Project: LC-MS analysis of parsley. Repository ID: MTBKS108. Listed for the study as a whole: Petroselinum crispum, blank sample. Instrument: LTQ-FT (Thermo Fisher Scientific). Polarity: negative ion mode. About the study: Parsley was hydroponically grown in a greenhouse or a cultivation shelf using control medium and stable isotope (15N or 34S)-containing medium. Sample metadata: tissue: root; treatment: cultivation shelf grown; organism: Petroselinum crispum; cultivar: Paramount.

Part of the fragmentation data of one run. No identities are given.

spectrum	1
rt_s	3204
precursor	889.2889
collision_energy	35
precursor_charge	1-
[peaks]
304.0086 ... 4
306.2192 ... 8
309.1315 ... 4
324.2323 ... 4
325.2380 ... 7
327.2050 ... 12
328.2331 ... 3
337.1860 ... 20
339.1671 ... 18
340.0165 ... 4
355.2080 ... 3
357.2532 ... 4
369.1575 ... 8
377.1898 ... 5
387.1908 ... 5
397.4197 ... 4
441.1073 ... 6
453.1918 ... 3
501.2537 ... 18
502.2858 ... 3
513.2450 ... 15
531.2728 ... 39
532.2256 ... 7
582.2065 ... 5
616.3442 ... 4
693.2748 ... 10
695.3052 ... 90
696.3238 ... 28
735.2598 ... 6
859.2732 ... 100
860.2924 ... 48
871.2447 ... 71
872.4021 ... 26
$$$$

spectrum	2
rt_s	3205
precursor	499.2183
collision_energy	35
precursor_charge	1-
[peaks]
455.3803 ... 100
481.3189 ... 4
$$$$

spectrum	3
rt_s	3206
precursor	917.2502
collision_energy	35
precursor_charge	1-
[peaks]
339.1910 ... 4
545.2314 ... 41
781.2250 ... 7
887.2369 ... 29
899.2570 ... 100
$$$$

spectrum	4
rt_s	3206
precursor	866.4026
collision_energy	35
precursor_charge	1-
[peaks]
254.1071 ... 6
272.2681 ... 14
288.1082 ... 8
306.1829 ... 100
311.2143 ... 5
492.3101 ... 3
494.2188 ... 4
579.3823 ... 6
593.3885 ... 15
666.2849 ... 3
690.2617 ... 4
737.4058 ... 11
822.2707 ... 10
832.2538 ... 4
848.3470 ... 18
$$$$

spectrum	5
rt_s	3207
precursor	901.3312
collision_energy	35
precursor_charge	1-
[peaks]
254.0301 ... 5
272.1474 ... 18
289.0828 ... 3
304.1859 ... 7
306.1808 ... 25
321.2192 ... 13
323.2132 ... 8
355.1691 ... 6
564.3571 ... 4
594.1850 ... 25
596.1870 ... 40
628.3102 ... 100
740.3613 ... 4
754.4014 ... 7
772.3197 ... 77
837.5068 ... 4
838.4794 ... 4
857.1367 ... 4
869.4000 ... 35
883.3192 ... 54
$$$$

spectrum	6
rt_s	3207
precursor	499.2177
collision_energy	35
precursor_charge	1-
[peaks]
203.1440 ... 3
455.3612 ... 100
$$$$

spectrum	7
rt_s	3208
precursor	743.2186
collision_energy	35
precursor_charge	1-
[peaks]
269.0601 ... 6
329.3727 ... 3
431.2555 ... 4
545.2402 ... 100
563.2305 ... 16
699.2831 ... 51
$$$$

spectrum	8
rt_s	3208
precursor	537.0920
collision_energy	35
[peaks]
283.1085 ... 100
451.1901 ... 8
493.1768 ... 81
504.2104 ... 28
505.2287 ... 18
519.0711 ... 6
$$$$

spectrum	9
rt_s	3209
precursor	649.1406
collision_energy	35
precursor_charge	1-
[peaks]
312.9967 ... 7
355.3270 ... 3
470.9360 ... 4
473.3450 ... 7
481.3891 ... 12
572.1270 ... 3
605.3286 ... 100
631.2820 ... 6
$$$$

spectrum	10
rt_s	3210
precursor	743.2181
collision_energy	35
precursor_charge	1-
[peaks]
269.1718 ... 5
431.2698 ... 4
545.2302 ... 100
563.3052 ... 14
699.2379 ... 51
$$$$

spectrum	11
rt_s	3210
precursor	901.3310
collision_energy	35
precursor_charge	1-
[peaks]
254.2598 ... 3
272.1937 ... 14
304.1346 ... 9
306.2407 ... 36
321.1873 ... 14
323.2711 ... 16
355.1330 ... 4
476.2891 ... 4
577.9698 ... 4
594.3681 ... 22
596.2272 ... 28
610.1546 ... 7
627.6329 ... 7
628.2640 ... 100
740.2635 ... 8
754.3906 ... 7
772.2840 ... 78
838.3956 ... 5
865.2609 ... 9
869.3930 ... 39
870.9529 ... 3
883.1859 ... 57
$$$$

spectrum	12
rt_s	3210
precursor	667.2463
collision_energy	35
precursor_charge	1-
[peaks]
355.2535 ... 3
365.2410 ... 5
399.2986 ... 4
415.2430 ... 5
417.3655 ... 6
419.2634 ... 3
511.3596 ... 5
527.4094 ... 5
545.3237 ... 35
561.3369 ... 4
579.3129 ... 60
589.2853 ... 5
605.2282 ... 3
623.2757 ... 100
646.1110 ... 4
649.3504 ... 6
$$$$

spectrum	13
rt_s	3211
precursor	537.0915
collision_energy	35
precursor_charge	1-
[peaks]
243.1433 ... 8
283.1208 ... 100
429.0992 ... 4
451.1252 ... 7
460.3505 ... 5
493.1722 ... 87
504.2365 ... 36
505.1884 ... 9
$$$$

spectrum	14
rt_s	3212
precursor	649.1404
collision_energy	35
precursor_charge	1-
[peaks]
205.0452 ... 5
313.1670 ... 6
347.3922 ... 4
355.3152 ... 3
457.4521 ... 4
467.2224 ... 7
473.4990 ... 9
481.0790 ... 10
604.8194 ... 7
605.4386 ... 100
607.0026 ... 8
616.4042 ... 5
634.0300 ... 5
$$$$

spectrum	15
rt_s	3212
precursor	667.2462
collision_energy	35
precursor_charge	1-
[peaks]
365.3146 ... 5
399.3380 ... 7
415.1120 ... 7
417.3079 ... 9
457.2699 ... 4
519.2821 ... 7
527.4616 ... 5
545.3397 ... 62
561.2759 ... 7
579.3039 ... 83
593.6839 ... 3
621.3283 ... 6
622.7474 ... 17
623.3566 ... 100
637.4549 ... 4
646.0944 ... 7
649.2010 ... 8
$$$$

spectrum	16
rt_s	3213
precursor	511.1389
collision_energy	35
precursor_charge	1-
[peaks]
224.9836 ... 18
253.1179 ... 100
259.0848 ... 4
271.1057 ... 32
287.1906 ... 13
305.0541 ... 63
493.1385 ... 6
$$$$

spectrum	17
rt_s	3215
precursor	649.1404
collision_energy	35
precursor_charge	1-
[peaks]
205.1573 ... 5
297.8237 ... 6
304.2503 ... 6
327.9485 ... 9
344.3784 ... 5
381.3029 ... 12
399.0260 ... 6
428.4570 ... 8
457.2579 ... 13
473.4694 ... 16
474.2810 ... 6
481.2973 ... 13
483.3039 ... 7
502.4940 ... 13
503.5858 ... 5
553.4118 ... 12
554.3338 ... 15
557.1445 ... 7
563.1799 ... 6
564.6359 ... 10
572.2164 ... 30
573.3015 ... 12
588.4009 ... 9
590.0859 ... 7
596.3060 ... 6
603.6161 ... 24
605.2070 ... 37
606.3447 ... 100
607.6353 ... 15
612.3268 ... 6
614.4482 ... 5
618.1436 ... 8
626.8646 ... 11
630.3228 ... 25
631.3997 ... 34
632.3450 ... 14
$$$$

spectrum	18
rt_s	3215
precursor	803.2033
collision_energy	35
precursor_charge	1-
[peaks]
758.6632 ... 9
759.2772 ... 100
$$$$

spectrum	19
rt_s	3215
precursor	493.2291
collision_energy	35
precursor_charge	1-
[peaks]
283.0258 ... 13
312.9531 ... 6
403.2824 ... 4
405.3795 ... 5
429.4367 ... 3
447.3416 ... 100
449.2497 ... 9
474.3415 ... 3
475.5387 ... 7
$$$$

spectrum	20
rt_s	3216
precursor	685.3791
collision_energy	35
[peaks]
415.2451 ... 4
477.4370 ... 13
505.4493 ... 4
522.6522 ... 9
523.4407 ... 100
564.2936 ... 20
641.3801 ... 3
667.3652 ... 18
$$$$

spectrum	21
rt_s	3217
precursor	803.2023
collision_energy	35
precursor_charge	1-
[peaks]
759.2692 ... 100
$$$$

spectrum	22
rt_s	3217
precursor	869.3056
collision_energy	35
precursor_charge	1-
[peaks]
272.0895 ... 14
289.1996 ... 4
304.0739 ... 6
306.1115 ... 39
323.1866 ... 5
518.2758 ... 15
562.2313 ... 29
564.3431 ... 26
578.2397 ... 9
594.8417 ... 3
596.2394 ... 100
648.3704 ... 5
687.8232 ... 4
696.3835 ... 8
722.3220 ... 8
732.4224 ... 8
740.2670 ... 73
794.2273 ... 5
807.2695 ... 11
824.8774 ... 18
825.4833 ... 69
833.4920 ... 3
839.1497 ... 5
850.4108 ... 8
851.3373 ... 40
$$$$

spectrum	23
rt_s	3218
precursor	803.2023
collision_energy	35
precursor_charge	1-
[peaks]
587.4134 ... 3
759.2363 ... 76
760.3627 ... 100
786.2463 ... 4
$$$$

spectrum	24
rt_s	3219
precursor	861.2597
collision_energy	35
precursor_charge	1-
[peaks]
359.1307 ... 37
401.1715 ... 9
443.1821 ... 33
503.2891 ... 100
$$$$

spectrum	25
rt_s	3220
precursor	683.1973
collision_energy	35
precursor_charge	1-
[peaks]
353.3116 ... 3
551.3146 ... 11
562.2472 ... 5
639.2593 ... 3
653.1862 ... 8
665.2650 ... 100
$$$$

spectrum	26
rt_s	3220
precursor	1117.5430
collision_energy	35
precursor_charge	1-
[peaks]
523.4492 ... 13
595.4259 ... 3
937.6479 ... 7
955.5345 ... 100
1099.5071 ... 3
$$$$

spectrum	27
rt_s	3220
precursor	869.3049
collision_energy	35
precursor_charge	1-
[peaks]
254.2312 ... 4
272.1929 ... 19
288.2076 ... 5
289.2707 ... 3
304.1584 ... 5
306.1949 ... 37
323.2640 ... 7
474.2028 ... 3
484.3808 ... 7
518.3986 ... 15
546.2684 ... 4
561.4158 ... 4
562.3454 ... 27
564.3094 ... 16
578.2618 ... 8
596.2806 ... 100
611.2856 ... 4
693.3842 ... 3
722.2143 ... 4
732.1859 ... 5
740.4294 ... 40
807.2983 ... 5
824.3367 ... 6
825.4091 ... 57
833.3643 ... 6
850.1890 ... 4
851.3032 ... 48
852.1210 ... 6
$$$$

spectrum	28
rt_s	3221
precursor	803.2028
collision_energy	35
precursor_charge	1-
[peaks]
587.3183 ... 4
659.3863 ... 3
759.2686 ... 94
760.3276 ... 100
$$$$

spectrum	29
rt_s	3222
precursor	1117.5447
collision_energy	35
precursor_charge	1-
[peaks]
523.4299 ... 11
595.4052 ... 3
937.5737 ... 6
955.5485 ... 100
1099.5063 ... 4
$$$$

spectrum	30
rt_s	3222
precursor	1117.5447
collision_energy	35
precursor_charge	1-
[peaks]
523.5063 ... 11
937.5087 ... 5
955.5538 ... 100
956.5272 ... 18
1099.5096 ... 3
$$$$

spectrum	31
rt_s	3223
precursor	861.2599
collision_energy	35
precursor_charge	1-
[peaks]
327.1219 ... 3
359.2238 ... 33
401.2472 ... 6
443.1622 ... 34
503.2302 ... 100
$$$$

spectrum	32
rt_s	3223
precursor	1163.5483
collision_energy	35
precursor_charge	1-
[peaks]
580.6062 ... 31
636.3701 ... 45
770.2031 ... 18
788.4424 ... 18
942.2548 ... 32
975.1831 ... 68
988.5095 ... 20
1001.5488 ... 100
1026.6008 ... 16
1044.1643 ... 20
1100.4061 ... 34
1116.0681 ... 15
1121.3105 ... 14
$$$$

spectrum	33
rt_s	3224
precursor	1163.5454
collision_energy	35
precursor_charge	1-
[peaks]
545.2059 ... 16
685.4038 ... 9
819.2281 ... 8
957.7250 ... 10
973.5825 ... 13
981.5686 ... 31
993.4756 ... 61
1000.7069 ... 9
1001.5198 ... 100
1047.2504 ... 9
1133.3057 ... 20
1143.6384 ... 47
$$$$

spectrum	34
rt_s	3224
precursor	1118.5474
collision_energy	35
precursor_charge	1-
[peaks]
523.5026 ... 14
524.5096 ... 3
937.5222 ... 6
955.5946 ... 100
956.5427 ... 49
$$$$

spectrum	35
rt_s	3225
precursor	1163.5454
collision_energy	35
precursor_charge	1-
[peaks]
821.2200 ... 32
826.5901 ... 53
843.3679 ... 35
870.9669 ... 12
972.5994 ... 11
1002.3119 ... 33
1009.5452 ... 36
1026.3616 ... 38
1062.2400 ... 46
1078.2485 ... 13
1107.3365 ... 26
1120.3286 ... 100
1146.4672 ... 47
$$$$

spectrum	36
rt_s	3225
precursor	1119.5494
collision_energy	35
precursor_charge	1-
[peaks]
523.5001 ... 8
524.5183 ... 10
938.5497 ... 6
955.5958 ... 20
956.5604 ... 100
957.5510 ... 52
$$$$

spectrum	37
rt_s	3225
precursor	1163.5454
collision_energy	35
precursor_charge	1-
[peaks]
571.4663 ... 25
603.7513 ... 39
726.9752 ... 39
759.1305 ... 38
807.4977 ... 55
923.4567 ... 17
1031.5797 ... 12
1047.6255 ... 86
1073.3728 ... 36
1075.2102 ... 44
1082.6428 ... 20
1103.5659 ... 100
1121.4310 ... 44
1135.9802 ... 29
1139.5369 ... 21
1151.0312 ... 30
1153.0868 ... 31
$$$$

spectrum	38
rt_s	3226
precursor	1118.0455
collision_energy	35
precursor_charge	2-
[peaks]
523.5543 ... 13
595.3651 ... 3
937.4353 ... 6
955.5321 ... 100
$$$$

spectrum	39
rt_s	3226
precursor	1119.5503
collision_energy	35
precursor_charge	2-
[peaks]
523.5121 ... 7
524.4840 ... 9
938.5762 ... 5
955.8276 ... 25
956.6239 ... 100
957.5298 ... 29
1100.5457 ... 4
$$$$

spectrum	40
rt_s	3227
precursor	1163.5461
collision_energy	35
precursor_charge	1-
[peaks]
607.3978 ... 39
697.6344 ... 21
733.4199 ... 17
771.2712 ... 21
893.3213 ... 59
988.9410 ... 27
1003.0400 ... 22
1027.1436 ... 36
1036.3345 ... 33
1057.4890 ... 74
1075.5828 ... 16
1083.4922 ... 23
1084.2024 ... 67
1090.3058 ... 25
1103.7090 ... 28
1121.5179 ... 100
$$$$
